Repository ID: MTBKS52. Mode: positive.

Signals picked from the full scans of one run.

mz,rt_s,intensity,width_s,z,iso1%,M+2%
581.593,931,2.4e1,15,-,-,-
527.553,931,1.9e1,7,-,-,-
286.909,931,1.6e1,5,-,-,-
551.545,931,3.5e1,8,-,-,-
593.589,931,2.8e1,9,-,-,-
565.567,931,2.5e1,4,-,-,-
591.570,931,2.4e1,5,-,-,-
686.653,931,2.2e1,4,-,-,-
282.912,931,2.2e1,6,-,-,-
628.574,931,2.1e1,7,-,-,-
542.583,931,2.0e1,6,-,-,-
652.681,931,1.8e1,5,-,-,-
536.528,932,5.5e1,41,-,-,-
514.543,932,1.5e1,6,-,-,-
144.988,932,6.1e1,45,-,-,-
245.887,932,2.9e1,9,-,-,-
302.900,932,1.9e1,6,-,-,-
564.562,933,6.4e1,10,-,-,-
223.997,933,5.4e1,8,-,-,-
594.602,933,4.8e1,15,-,-,-
508.497,933,3.3e1,25,-,-,-
549.522,933,2.7e1,11,-,-,-
183.967,933,1.7e1,7,-,-,-
620.625,933,4.8e1,20,1,36,-
660.644,933,3.1e1,6,-,-,-
588.553,933,3.1e1,5,-,-,-
602.574,933,2.8e1,8,-,-,-
506.472,933,2.7e1,3,-,-,-
484.493,933,2.7e1,6,-,-,-
600.554,933,2.4e1,5,-,-,-
633.612,933,2.2e1,6,-,-,-
457.329,933,1.5e1,5,-,-,-
156.997,933,1.5e1,5,-,-,-
674.666,934,3.3e1,19,-,-,-
453.794,934,2.7e1,11,-,-,-
284.916,934,2.6e1,9,-,-,-
142.996,934,2.6e1,7,-,-,-
492.463,934,1.7e1,6,-,-,-
601.550,934,1.5e1,4,-,-,-
604.592,934,4.6e1,7,-,-,-
590.565,934,4.2e1,2,-,-,-
646.631,934,3.5e1,6,-,-,-
630.618,934,2.5e1,9,-,-,-
649.649,934,2.3e1,10,-,-,-
621.610,934,2.1e1,5,-,-,-
103.961,934,2.1e1,6,-,-,-
561.535,934,2.0e1,4,-,-,-
447.256,934,1.8e1,4,-,-,-
137.970,934,1.6e1,9,-,-,-
524.525,935,5.9e1,18,-,-,-
562.543,935,5.0e1,7,1,53,-
581.582,935,3.1e1,4,-,-,-
572.528,935,2.7e1,2,-,-,-
243.892,935,5.1e1,19,-,-,-
522.507,935,3.9e1,16,-,-,-
158.969,935,3.8e1,6,-,-,-
494.480,935,2.9e1,9,-,-,-
618.437,935,2.7e1,3,-,-,-
623.644,935,2.4e1,9,-,-,-
505.259,935,2.2e1,4,-,-,-
484.400,935,1.8e1,3,-,-,-
224.994,935,1.7e1,11,-,-,-
553.557,936,3.0e1,11,-,-,-
616.591,936,2.5e1,5,-,-,-
666.679,936,2.5e1,8,-,-,-
551.553,936,2.3e1,4,-,-,-
674.458,936,2.1e1,3,-,-,-
554.566,936,5.4e1,7,1,52,-
576.563,936,4.3e1,4,-,-,-
569.585,936,2.0e1,7,-,-,-
702.688,936,1.6e1,5,-,-,-
617.604,936,1.5e1,4,-,-,-
617.430,937,4.5e1,7,-,-,-
646.636,937,3.4e1,5,-,-,-
575.546,937,2.1e1,6,-,-,-
619.594,937,2.0e1,6,-,-,-
672.658,937,1.9e1,6,-,-,-
110.523,937,1.7e1,18,-,-,-
631.601,937,1.6e1,9,-,-,-
510.513,937,5.0e1,6,-,-,-
599.420,937,4.3e1,6,-,-,-
609.612,937,3.2e1,5,-,-,-
650.653,937,3.1e1,10,-,-,-
103.964,937,1.8e1,5,-,-,-
684.664,937,1.8e1,4,-,-,-
518.474,937,1.6e1,4,-,-,-
609.624,938,2.5e1,13,-,-,-
616.422,938,2.4e1,5,-,-,-
619.609,938,2.2e1,12,-,-,-
494.468,938,2.1e1,4,-,-,-
429.422,938,1.6e1,5,-,-,-
101.965,938,1.4e1,4,-,-,-
538.535,938,5.4e1,4,-,-,-
540.566,938,4.4e1,3,-,-,-
542.574,938,2.1e1,7,-,-,-
639.657,938,2.1e1,5,-,-,-
506.482,938,2.1e1,4,-,-,-
544.486,938,1.7e1,5,-,-,-
141.988,939,5.9e1,5,-,-,-
565.568,939,3.0e1,5,-,-,-
676.688,939,2.6e1,6,-,-,-
511.513,939,1.9e1,7,-,-,-
546.508,939,3.2e1,14,-,-,-
551.540,939,3.0e1,11,-,-,-
581.592,939,2.8e1,9,-,-,-
535.515,939,2.4e1,22,-,-,-
512.525,940,3.8e1,21,-,-,-
582.610,940,3.7e1,4,-,-,-
560.522,940,3.4e1,14,1,59,-
644.609,940,2.8e1,7,-,-,-
664.685,940,2.8e1,8,-,-,-
607.600,940,2.5e1,9,-,-,-
586.548,940,2.4e1,4,-,-,-
547.504,940,2.4e1,5,-,-,-
668.628,940,1.8e1,5,-,-,-
470.475,940,1.4e1,3,-,-,-
534.504,940,3.9e1,7,-,-,-
595.618,940,2.9e1,6,-,-,-
484.405,940,2.8e1,4,-,-,-
385.362,940,2.5e1,5,-,-,-
163.999,940,1.8e1,11,-,-,-
606.604,941,5.1e1,16,-,-,-
604.593,941,4.3e1,4,-,-,-
624.647,941,3.9e1,4,-,-,-
628.579,941,2.5e1,4,-,-,-
647.658,941,1.9e1,5,-,-,-
934.652,941,1.6e1,4,-,-,-
616.585,941,3.5e1,10,-,-,-
642.595,941,2.9e1,6,-,-,-
714.481,941,2.5e1,6,-,-,-
651.671,941,1.8e1,5,-,-,-
566.443,941,1.7e1,4,-,-,-
571.405,942,6.4e1,6,-,-,-
590.576,942,4.9e1,7,-,-,-
531.422,942,3.7e1,5,-,-,-
579.574,942,2.8e1,8,-,-,-
563.539,942,2.7e1,5,-,-,-
407.339,942,4.5e1,9,1,30,-
158.968,942,3.5e1,22,-,-,-
486.270,942,3.4e1,11,-,-,-
496.484,942,2.8e1,6,-,-,-
658.635,942,2.7e1,8,-,-,-
575.537,942,2.5e1,9,-,-,-
654.602,942,2.0e1,4,-,-,-
572.524,942,1.7e1,4,-,-,-
186.981,943,6.1e1,12,-,-,-
618.602,943,4.9e1,8,-,-,-
284.919,943,2.9e1,5,-,-,-
365.273,943,2.5e1,4,-,-,-
523.505,943,2.4e1,9,-,-,-
589.568,943,2.0e1,5,-,-,-
784.593,943,1.8e1,5,-,-,-
528.433,943,1.6e1,6,-,-,-
492.449,943,1.5e1,6,-,-,-
634.636,943,4.3e1,12,-,-,-
662.663,943,3.4e1,4,-,-,-
666.688,943,1.9e1,5,-,-,-
487.262,943,1.9e1,4,-,-,-
413.264,943,1.6e1,4,-,-,-
518.472,943,1.6e1,3,-,-,-
580.585,944,6.5e1,6,-,-,-
594.608,944,4.8e1,8,-,-,-
568.581,944,4.7e1,7,-,-,-
662.656,944,3.5e1,9,-,-,-
600.561,944,3.1e1,3,-,-,-
630.599,944,3.0e1,14,-,-,-
605.590,944,2.9e1,10,-,-,-
468.440,944,2.2e1,3,-,-,-
506.477,944,2.0e1,5,-,-,-
804.560,944,1.6e1,4,-,-,-
466.426,944,1.6e1,7,-,-,-
597.636,944,1.5e1,3,-,-,-
574.537,944,4.9e1,24,-,-,-
577.560,944,3.1e1,14,-,-,-
953.554,944,1.8e1,6,-,-,-
144.985,945,5.9e1,3,-,-,-
522.513,945,4.6e1,7,-,-,-
142.995,945,2.4e1,6,-,-,-
637.655,945,2.3e1,6,-,-,-
841.527,945,1.9e1,3,-,-,-
487.368,945,1.5e1,4,-,-,-
933.640,945,5.2e1,6,1,46,-
644.626,945,3.0e1,8,-,-,-
558.491,945,1.8e1,4,-,-,-
136.027,945,1.6e1,12,-,-,-
141.989,946,6.3e1,8,-,-,-
576.555,946,5.5e1,11,-,-,-
549.527,946,3.4e1,4,-,-,-
590.569,946,6.0e1,8,-,-,-
596.619,946,4.0e1,18,-,-,-
508.488,946,3.7e1,7,-,-,-
656.603,946,3.0e1,4,-,-,-
664.671,946,3.0e1,9,-,-,-
611.639,946,1.9e1,9,-,-,-
485.270,946,1.9e1,4,-,-,-
631.595,946,1.9e1,6,-,-,-
493.457,946,1.5e1,5,-,-,-
550.541,947,6.0e1,37,-,-,-
608.623,947,5.8e1,5,-,-,-
590.580,947,5.5e1,11,-,-,-
646.638,947,4.4e1,6,-,-,-
616.593,947,4.3e1,5,-,-,-
407.334,947,3.4e1,4,-,-,-
622.635,947,5.1e1,33,-,-,-
618.608,947,4.9e1,5,-,-,-
396.230,947,4.4e1,5,-,-,-
284.919,947,3.0e1,4,-,-,-
115.967,947,2.9e1,7,-,-,-
581.598,947,2.8e1,4,-,-,-
637.391,947,1.9e1,4,-,-,-
580.580,948,5.9e1,5,-,-,-
576.561,948,5.6e1,9,-,-,-
245.887,948,2.5e1,3,-,-,-
583.616,948,2.5e1,3,-,-,-
541.555,948,2.4e1,15,-,-,-
493.154,948,2.0e1,3,-,-,-
629.583,948,2.0e1,6,-,-,-
663.665,948,1.7e1,13,-,-,-
545.492,948,1.5e1,4,-,-,-
352.204,948,5.7e1,5,-,-,-
594.606,948,5.4e1,3,-,-,-
783.592,948,4.8e1,4,-,-,-
354.203,948,4.7e1,5,-,-,-
608.449,948,3.7e1,4,-,-,-
528.552,948,2.6e1,9,-,-,-
642.597,948,2.5e1,4,-,-,-
584.517,948,2.5e1,4,-,-,-
556.588,948,2.4e1,11,-,-,-
637.645,948,2.0e1,4,-,-,-
495.486,948,1.6e1,4,-,-,-
607.427,949,5.1e1,4,-,-,-
536.522,949,5.0e1,7,-,-,-
553.408,949,3.6e1,6,-,-,-
525.533,949,2.5e1,14,-,-,-
609.629,949,2.3e1,9,-,-,-
103.956,949,1.6e1,5,-,-,-
677.686,949,1.4e1,5,-,-,-
702.694,949,2.7e1,8,-,-,-
398.217,949,2.4e1,6,-,-,-
653.698,949,1.6e1,6,-,-,-
634.625,950,5.0e1,4,1,51,-
660.643,950,3.5e1,7,-,-,-
630.603,950,3.5e1,3,-,-,-
482.470,950,3.0e1,3,-,-,-
498.505,950,2.5e1,6,-,-,-
579.566,950,3.3e1,8,-,-,-
662.662,950,3.2e1,5,-,-,-
511.513,950,2.4e1,5,-,-,-
656.612,950,2.4e1,4,1,59,-
383.366,950,2.4e1,5,-,-,-
561.525,950,2.3e1,5,-,-,-
540.557,951,4.5e1,12,-,-,-
648.658,951,4.4e1,8,-,-,-
614.563,951,4.1e1,11,-,-,-
527.435,951,1.6e1,4,-,-,-
554.573,951,5.6e1,20,-,-,-
565.557,951,4.0e1,19,-,-,-
593.585,951,3.5e1,9,-,-,-
145.962,951,2.9e1,6,-,-,-
758.581,951,2.2e1,4,-,-,-
684.643,951,2.0e1,5,-,-,-
633.626,951,1.7e1,3,-,-,-
245.892,951,1.5e1,5,-,-,-
716.728,951,1.5e1,6,-,-,-
584.611,951,1.4e1,3,-,-,-
711.481,952,6.5e1,3,1,54,-
548.526,952,5.0e1,34,1,51,-
637.662,952,2.7e1,9,-,-,-
569.589,952,2.3e1,11,-,-,-
550.537,952,5.9e1,7,-,-,-
638.674,952,3.0e1,7,-,-,-
635.637,952,2.6e1,3,-,-,-
401.291,952,2.6e1,8,-,-,-
626.575,952,2.1e1,7,-,-,-
675.659,952,2.0e1,3,-,-,-
636.649,953,4.4e1,28,-,-,-
623.626,953,2.7e1,3,-,-,-
341.929,953,2.2e1,4,-,-,-
615.563,953,2.0e1,4,-,-,-
577.551,953,3.5e1,6,-,-,-
586.552,953,3.1e1,5,-,-,-
932.644,953,2.6e1,7,-,-,-
575.549,953,2.3e1,6,-,-,-
142.996,953,2.0e1,5,-,-,-
527.550,953,2.0e1,3,-,-,-
522.509,954,5.2e1,5,-,-,-
676.682,954,2.9e1,10,-,-,-
737.476,954,2.5e1,4,-,-,-
539.554,954,2.4e1,4,-,-,-
443.335,954,1.7e1,5,-,-,-
138.983,954,1.7e1,7,-,-,-
619.447,954,1.5e1,5,-,-,-
660.652,954,3.1e1,4,-,-,-
553.565,954,2.8e1,10,-,-,-
484.496,954,2.6e1,3,-,-,-
401.299,954,2.6e1,9,-,-,-
538.542,955,6.2e1,52,-,-,-
568.595,955,5.4e1,4,-,-,-
583.608,955,2.3e1,3,-,-,-
380.214,955,2.2e1,3,-,-,-
604.589,955,5.9e1,17,-,-,-
540.555,955,5.3e1,14,-,-,-
678.695,955,3.2e1,7,-,-,-
542.568,955,3.0e1,10,-,-,-
508.498,955,2.8e1,4,-,-,-
555.583,955,2.8e1,6,-,-,-
142.991,955,2.7e1,3,-,-,-
506.477,955,2.4e1,5,-,-,-
570.608,955,1.8e1,4,-,-,-
599.416,955,1.8e1,4,-,-,-
536.528,956,5.0e1,11,-,-,-
610.623,956,3.6e1,5,-,-,-
534.506,956,3.2e1,3,-,-,-
496.500,956,2.7e1,6,-,-,-
558.517,956,2.3e1,7,-,-,-
680.691,956,2.1e1,7,-,-,-
645.624,956,1.6e1,5,-,-,-
622.635,956,5.2e1,6,-,-,-
634.636,956,5.1e1,9,1,45,-
521.488,956,2.5e1,4,-,-,-
518.476,956,2.3e1,4,-,-,-
684.667,956,1.9e1,5,-,-,-
574.538,957,4.7e1,9,-,-,-
511.497,957,2.1e1,7,-,-,-
284.913,957,2.0e1,6,-,-,-
690.465,957,2.0e1,5,-,-,-
813.525,957,6.0e1,7,1,56,-
562.547,957,5.0e1,4,-,-,-
632.623,957,4.9e1,31,-,-,-
186.978,957,3.9e1,6,-,-,-
616.582,957,3.8e1,12,1,63,-
526.544,957,3.4e1,3,-,-,-
605.601,957,3.1e1,5,-,-,-
182.198,957,3.0e1,9,-,-,-
938.605,957,2.3e1,5,-,-,-
636.650,958,5.2e1,12,-,-,-
646.635,958,3.9e1,7,-,-,-
496.487,958,3.8e1,6,-,-,-
145.961,958,3.1e1,12,-,-,-
553.555,958,2.8e1,4,-,-,-
535.508,958,2.7e1,5,-,-,-
523.368,958,2.5e1,4,-,-,-
541.562,958,1.9e1,5,-,-,-
519.477,958,1.7e1,8,-,-,-
675.666,958,1.6e1,7,-,-,-
165.992,958,1.5e1,10,-,-,-
608.622,958,5.2e1,8,1,59,-
610.635,958,4.1e1,12,-,-,-
551.543,958,3.3e1,18,-,-,-
512.522,958,3.1e1,9,-,-,-
676.686,958,3.0e1,3,-,-,-
642.594,958,2.7e1,5,-,-,-
532.496,958,2.4e1,13,-,-,-
649.656,958,2.1e1,6,-,-,-
549.518,958,1.9e1,6,-,-,-
620.613,959,5.7e1,4,-,-,-
672.646,959,3.3e1,3,-,-,-
494.488,959,2.1e1,4,-,-,-
584.505,959,2.0e1,3,-,-,-
773.534,959,1.9e1,4,-,-,-
163.996,959,1.7e1,15,-,-,-
928.257,959,1.6e1,8,-,-,-
606.604,959,6.6e1,37,1,48,-
618.603,959,6.0e1,22,1,56,-
141.001,959,4.3e1,14,-,-,-
510.502,959,4.3e1,12,-,-,-
526.534,959,3.7e1,8,-,-,-
579.574,959,3.3e1,7,-,-,-
644.618,959,3.1e1,5,-,-,-
674.447,959,2.4e1,13,-,-,-
142.997,959,2.3e1,3,-,-,-
413.283,959,2.2e1,5,-,-,-
649.425,959,2.1e1,4,-,-,-
482.473,959,1.9e1,13,-,-,-
617.445,960,3.8e1,4,-,-,-
508.487,960,3.3e1,9,-,-,-
618.438,960,2.3e1,4,-,-,-
561.519,960,2.3e1,6,-,-,-
650.438,960,2.0e1,12,-,-,-
715.218,960,1.9e1,6,-,-,-
604.586,960,6.4e1,19,-,-,-
567.570,960,4.9e1,24,-,-,-
621.624,960,3.3e1,6,-,-,-
783.571,960,3.3e1,4,-,-,-
665.397,960,3.3e1,3,-,-,-
607.599,960,3.1e1,5,-,-,-
537.523,960,2.7e1,5,-,-,-
589.559,960,2.5e1,4,-,-,-
597.626,960,1.8e1,7,-,-,-
716.210,960,1.6e1,6,-,-,-
599.417,961,5.4e1,4,-,-,-
406.342,961,4.7e1,5,-,-,-
574.545,961,3.9e1,5,-,-,-
676.673,961,3.5e1,3,-,-,-
103.960,961,2.3e1,27,-,-,-
354.382,961,2.2e1,5,-,-,-
143.967,961,5.2e1,3,-,-,-
602.572,961,5.0e1,23,-,-,-
619.614,961,4.6e1,5,-,-,-
349.282,961,3.9e1,4,-,-,-
